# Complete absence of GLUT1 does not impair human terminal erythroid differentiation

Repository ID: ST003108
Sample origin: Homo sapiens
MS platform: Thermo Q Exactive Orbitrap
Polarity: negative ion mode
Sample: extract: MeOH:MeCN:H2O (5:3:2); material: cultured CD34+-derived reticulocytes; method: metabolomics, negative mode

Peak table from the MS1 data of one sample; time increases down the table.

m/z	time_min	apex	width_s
684.4547	3.01	4.0e4	9
725.9936	3.01	2.0e4	9
248.9727	3.01	1.8e4	36
718.4857	3.01	1.1e4	5
596.3468	3.01	8.3e3	6
729.5632	3.01	7.6e3	5
287.1134	3.01	6.6e3	5
780.5611	3.01	6.4e3	3
198.0632	3.01	1.3e4	12
683.4473	3.01	1.1e4	5
257.1389	3.01	9.9e3	6
330.2909	3.01	9.7e3	10
111.0072	3.01	7.2e3	4
747.5162	3.02	4.8e4	15
696.4549	3.02	1.8e4	9
817.5785	3.02	7.7e3	5
229.1438	3.03	7.1e3	4
713.4884	3.04	1.9e4	5
672.4534	3.04	1.7e4	14
771.5738	3.04	9.5e3	10
307.2639	3.05	4.5e4	4
487.2007	3.05	2.2e4	2
267.2326	3.05	2.1e4	2
477.1718	3.05	1.2e4	2
224.0314	3.05	8.6e3	4
238.9121	3.05	7.8e3	6
241.1803	3.05	7.1e3	3
444.2445	3.05	8.9e3	2
911.4564	3.05	6.8e3	2
417.2050	3.06	6.3e4	2
441.2492	3.06	3.2e4	2
368.3610	3.06	1.1e4	6
645.1299	3.07	6.3e4	2
315.0749	3.07	3.0e4	3
655.1590	3.07	1.8e4	2
98.9703	3.07	6.8e3	2
672.1485	3.08	1.6e4	2
554.4782	3.08	1.1e4	4
298.0465	3.08	8.5e3	2
162.9125	3.09	1.5e4	16
479.3736	3.09	1.5e4	3
536.4062	3.09	1.3e4	6
393.3735	3.09	9.9e3	5
197.0133	3.09	9.4e3	40
571.1107	3.09	9.4e3	9
367.3577	3.10	4.4e4	6
725.4900	3.10	4.1e4	11
686.9705	3.10	2.8e4	10
392.3079	3.10	2.6e4	32
847.5818	3.10	2.3e4	15
705.9812	3.10	1.8e4	6
544.4498	3.10	1.6e4	6
465.3064	3.10	1.3e4	21
515.3501	3.10	1.2e4	2
487.4183	3.10	1.1e4	7
745.1378	3.10	1.1e4	2
221.0811	3.10	1.1e4	9
156.0653	3.10	1.0e4	25
673.4601	3.10	1.0e4	3
596.3473	3.10	1.0e4	9
726.5443	3.10	9.7e3	15
729.5634	3.10	8.7e3	4
798.5546	3.10	7.6e3	7
229.1438	3.10	7.6e3	2
79.9558	3.10	7.5e3	5
150.0005	3.10	7.4e3	8
391.2909	3.10	6.8e3	6
539.3254	3.10	6.4e3	4
138.0182	3.10	5.1e4	63
593.3720	3.10	5.1e4	34
599.5435	3.10	3.3e4	2
642.5748	3.10	3.3e4	32
180.0324	3.10	2.8e4	41
168.9881	3.10	2.6e4	6
71.0122	3.10	2.4e4	32
441.2628	3.10	2.3e4	28
309.1738	3.10	2.1e4	29
597.3679	3.10	2.0e4	7
773.5317	3.10	1.9e4	16
122.9741	3.10	1.8e4	15
513.3572	3.10	1.8e4	13
722.9719	3.10	1.6e4	15
118.0143	3.10	1.6e4	45
692.9730	3.10	1.6e4	4
137.9852	3.10	1.6e4	30
138.8944	3.10	1.4e4	4
427.2184	3.10	1.3e4	5
199.0060	3.10	1.3e4	27
902.5213	3.10	1.3e4	19
126.9344	3.10	1.3e4	30
195.0441	3.10	1.2e4	20
525.3097	3.10	1.2e4	15
195.9048	3.10	1.1e4	12
122.0232	3.10	1.0e4	16
844.4796	3.10	1.0e4	33
179.9878	3.10	1.0e4	11
145.0492	3.10	9.4e3	5
145.0856	3.10	9.2e3	21
273.1342	3.10	9.0e3	18
549.3825	3.10	8.8e3	2
215.1280	3.10	8.0e3	5
143.0336	3.10	7.8e3	4
678.4532	3.10	7.7e3	7
102.9552	3.10	7.2e3	4
446.1696	3.10	7.2e3	3
135.9695	3.11	5.6e4	44
293.1792	3.11	3.1e4	38
142.9235	3.11	1.4e4	20
752.5336	3.11	1.1e4	13
330.2909	3.11	1.0e4	17
135.9436	3.11	1.0e4	9
423.0737	3.11	9.1e3	4
119.9313	3.11	8.3e3	4
103.0384	3.11	7.6e3	3
127.0385	3.11	7.5e3	11
271.1185	3.11	7.4e3	5
158.9741	3.12	2.9e4	37
431.2150	3.12	1.4e4	2
229.1076	3.12	1.1e4	21
221.0661	3.12	9.4e3	5
911.4558	3.12	9.0e3	7
367.2148	3.12	8.6e3	5
136.9630	3.12	7.9e3	3
168.0290	3.12	7.1e3	3
778.5573	3.12	1.7e4	15
327.1800	3.12	9.1e3	20
141.9223	3.12	6.8e3	13
691.4627	3.12	6.2e3	3
704.5970	3.13	1.4e4	22
824.5762	3.13	1.4e4	24
849.5951	3.13	1.3e4	6
433.3315	3.13	1.2e4	2
833.6081	3.13	1.0e4	14
814.5512	3.13	9.9e3	9
715.6097	3.13	9.8e3	10
741.4973	3.13	9.1e3	7
802.5588	3.13	8.9e3	12
366.1659	3.13	8.1e3	2
357.1222	3.13	8.0e3	9
255.1962	3.13	7.4e3	4
98.9703	3.13	7.1e3	6
499.3790	3.14	1.4e4	5
149.9931	3.14	1.1e4	23
393.2775	3.15	4.3e4	2
417.3220	3.15	2.2e4	2
403.3061	3.16	3.2e4	2
564.3299	3.16	1.8e4	5
271.2275	3.16	1.3e4	28
655.4565	3.16	1.2e4	5
297.2794	3.16	9.0e3	7
118.0283	3.16	7.2e3	2
173.0628	3.16	6.1e3	3
161.0442	3.17	9.8e3	22
88.0387	3.17	7.7e3	8
655.4210	3.18	1.5e4	2
465.3579	3.18	1.4e4	2
479.3737	3.18	1.2e4	3
443.2587	3.18	1.0e4	25
392.3193	3.18	8.5e3	4
363.1848	3.18	8.4e3	7
190.0135	3.18	7.7e3	2
99.0435	3.18	7.2e3	4
227.0142	3.18	6.1e3	3
333.2798	3.18	3.1e4	2
160.9101	3.18	1.2e4	37
125.8985	3.18	1.1e4	6
228.2043	3.18	7.0e3	7
103.0385	3.18	6.9e3	3
599.5437	3.19	2.7e4	2
257.1390	3.19	9.1e3	20
423.0735	3.19	7.3e3	2
554.3012	3.20	1.3e4	15
849.5950	3.20	1.1e4	19
846.4375	3.20	9.3e3	10
102.9552	3.20	6.8e3	3
217.8531	3.20	5.1e4	40
487.2674	3.20	2.0e4	11
126.9035	3.20	1.3e4	16
611.3286	3.20	1.2e4	23
215.0319	3.20	1.1e4	33
101.9321	3.20	1.0e4	5
475.3906	3.20	1.0e4	7
273.1341	3.20	9.4e3	18
174.8860	3.20	9.2e3	9
257.1026	3.20	9.1e3	7
549.3826	3.20	9.0e3	4
707.5738	3.20	8.4e3	5
682.5489	3.20	6.7e3	4
139.9975	3.20	6.3e3	3
146.9646	3.21	1.3e4	21
647.3056	3.21	8.6e3	2
127.0386	3.21	8.2e3	7
726.5450	3.21	7.9e3	4
341.1957	3.21	7.5e3	3
351.0720	3.21	7.2e3	4
243.1596	3.21	6.7e3	10
340.2028	3.21	1.8e4	4
173.1171	3.21	1.1e4	22
279.2326	3.21	1.0e4	9
122.0232	3.21	9.5e3	20
113.0593	3.21	9.5e3	8
185.1535	3.21	9.4e3	17
144.0441	3.21	8.2e3	5
201.9052	3.21	6.0e3	4
298.1559	3.22	1.3e4	22
578.3458	3.23	1.9e4	8
586.5308	3.23	1.1e4	8
122.0313	3.23	9.7e3	31
369.2679	3.23	9.3e3	3
344.1727	3.23	8.7e3	8
357.1222	3.23	8.2e3	4
275.1681	3.23	6.6e3	4
118.9312	3.23	6.4e4	17
133.9903	3.23	1.3e4	11
102.0180	3.23	1.2e4	41
115.0022	3.23	9.6e3	25
135.0436	3.23	8.0e3	15
243.1232	3.23	6.7e3	6
136.8618	3.24	2.8e4	6
68.9941	3.24	1.8e4	43
295.2638	3.24	1.4e4	5
125.8985	3.24	8.9e3	5
135.9436	3.24	7.3e3	3
366.1649	3.25	6.9e3	6
593.3922	3.25	5.3e3	5
749.5883	3.25	5.0e3	4
771.5734	3.25	8.4e3	10
110.9741	3.26	1.5e4	39
311.1169	3.26	9.7e3	6
682.5491	3.26	7.8e3	6
136.8971	3.27	3.7e4	5
741.4981	3.27	2.0e4	3
515.2810	3.27	1.2e4	18
236.0956	3.27	1.2e4	22
787.5327	3.27	1.1e4	4
138.8944	3.27	1.0e4	2
645.1301	3.27	8.5e3	7
299.2588	3.27	8.5e3	10
838.4323	3.27	8.1e3	3
161.0991	3.27	7.4e3	4
112.0388	3.28	6.1e3	3
776.5512	3.29	8.7e3	3
213.0760	3.29	8.2e3	12
243.1596	3.29	7.8e3	2
570.4651	3.29	3.3e4	5
607.2167	3.29	2.3e4	2
672.4535	3.29	1.4e4	5
279.1631	3.29	1.0e4	30
514.3584	3.29	8.6e3	4
535.3507	3.29	8.1e3	4
597.4845	3.29	7.0e3	4
369.2676	3.29	6.7e3	2
183.1015	3.29	5.9e3	5
391.2905	3.29	5.5e3	5
571.2396	3.30	1.2e4	2
596.3468	3.30	8.8e3	12
221.0811	3.30	7.8e3	3
325.3108	3.30	7.4e3	2
798.5542	3.31	7.9e3	4
73.0278	3.31	7.6e3	18
174.9328	3.31	7.3e3	9
125.8984	3.31	1.3e4	7
580.4940	3.31	1.3e4	5
755.5271	3.31	1.2e4	6
174.8860	3.31	1.0e4	9
175.0420	3.31	7.7e3	3
164.0341	3.31	7.2e3	3
127.8958	3.31	6.9e3	5
367.3577	3.31	6.9e3	3
203.0736	3.31	6.7e3	8
135.0491	3.31	6.1e3	5
423.3841	3.32	6.9e3	2
90.0261	3.32	6.0e3	2
753.5651	3.32	5.5e3	4
295.2639	3.33	2.0e4	2
775.5483	3.33	1.5e4	8
351.0720	3.33	7.2e3	5
243.1233	3.33	6.5e3	2
241.1076	3.33	5.9e3	4
218.8515	3.33	1.3e4	31
911.4565	3.33	9.1e3	2
144.0441	3.33	8.1e3	7
112.0136	3.33	5.8e3	5
705.9806	3.35	1.5e4	9
720.1493	3.35	9.2e3	8
722.4734	3.35	8.3e3	2
369.3004	3.35	1.9e4	2
470.2604	3.35	1.5e4	25
125.8986	3.35	1.4e4	6
814.5504	3.35	9.6e3	7
707.5749	3.35	8.0e3	9
253.0928	3.35	8.0e3	5
99.0071	3.35	7.7e3	14
817.5787	3.35	7.1e3	4
127.0749	3.35	6.1e3	2
525.3100	3.36	7.1e3	4
547.2498	3.37	2.3e4	2
511.2730	3.37	1.5e4	1
549.2473	3.37	1.5e4	2
754.5739	3.37	7.6e3	7
763.5688	3.37	7.1e3	7
181.0243	3.37	6.5e3	5
514.3587	3.37	6.4e3	2
79.9558	3.37	6.2e3	8
745.1374	3.37	9.1e3	14
229.1439	3.37	6.4e3	5
643.5758	3.38	1.2e4	13
135.9436	3.38	1.1e4	12
327.1799	3.38	1.0e4	16
687.4738	3.38	9.2e3	13
787.5323	3.38	8.2e3	13
113.0592	3.39	8.1e3	7
240.0810	3.39	7.6e3	4
97.9297	3.39	7.5e3	10
357.1222	3.39	6.7e3	4
573.1083	3.39	7.4e3	5
468.2877	3.39	7.1e3	8
110.9984	3.40	1.9e4	47
243.1595	3.40	1.0e4	9
179.9878	3.40	7.9e3	4
366.1655	3.40	7.1e3	6
257.1026	3.40	7.1e3	9
158.9105	3.41	1.5e4	30
369.2579	3.41	1.0e4	8
73.0278	3.41	7.5e3	3
112.9977	3.41	7.3e3	2
140.0339	3.41	6.0e3	2
513.3629	3.41	2.0e4	7
692.9721	3.41	9.5e3	8
287.1133	3.41	7.8e3	3
802.5589	3.41	6.9e3	10
112.0137	3.42	6.9e3	3
231.0868	3.43	8.9e3	20
159.1014	3.43	8.9e3	20
125.0592	3.43	8.0e3	9
311.2953	3.43	7.4e3	5
213.0761	3.43	7.3e3	4
142.9428	3.44	9.8e3	7
353.3422	3.44	9.6e3	4
257.1390	3.44	7.9e3	6
299.1490	3.44	7.7e3	4
74.9891	3.44	7.7e3	6
585.3575	3.44	7.2e3	3
463.3427	3.45	1.2e4	2
197.0133	3.45	1.0e4	10
201.9051	3.45	6.6e3	3
315.1809	3.45	6.5e3	7
287.9939	3.45	2.1e4	34
497.0923	3.45	1.8e4	26
822.6487	3.45	1.1e4	16
814.4325	3.45	1.0e4	18
709.6092	3.45	1.0e4	17
187.1329	3.45	9.3e3	3
824.5763	3.45	9.2e3	6
127.0386	3.45	7.4e3	8
134.8636	3.46	5.2e4	46
499.0895	3.46	1.2e4	30
678.4545	3.46	1.1e4	5
161.0991	3.46	9.2e3	8
128.9314	3.46	9.1e3	6
139.0134	3.46	9.1e3	23
598.4968	3.46	8.8e3	5
645.1297	3.46	7.5e3	4
337.2052	3.46	7.4e3	7
163.0420	3.46	6.8e3	2
166.0429	3.46	6.7e3	3
535.3515	3.46	6.6e3	3
125.8987	3.47	1.9e4	4
216.0124	3.47	1.2e4	6
720.4972	3.47	1.2e4	11
177.0578	3.47	8.1e3	3
119.9314	3.47	7.8e3	5
357.1965	3.47	7.7e3	2
780.5624	3.47	6.7e3	10
241.1076	3.48	7.0e3	5
319.2407	3.49	1.7e4	3
523.3481	3.49	1.1e4	2
473.2196	3.49	7.1e3	7
914.7762	3.49	6.9e3	2
179.9878	3.49	6.2e3	7
379.2519	3.49	5.8e4	3
329.2695	3.49	4.0e4	3
383.1891	3.49	3.6e4	2
589.4684	3.49	3.1e4	3
351.2511	3.49	2.9e4	3
757.6558	3.49	2.8e4	3
445.3714	3.49	2.2e4	3
567.5349	3.49	1.8e4	2
341.2225	3.49	1.5e4	2
925.8433	3.49	1.5e4	3
271.2274	3.49	1.2e4	6
741.4968	3.49	1.0e4	3
367.2250	3.49	1.0e4	3
399.2510	3.49	9.0e3	5
391.2884	3.49	6.8e3	5
215.1281	3.49	6.2e3	2
763.5687	3.50	6.0e3	3
680.4775	3.50	5.8e3	4
153.8672	3.50	9.0e3	3
753.5369	3.50	7.6e3	3
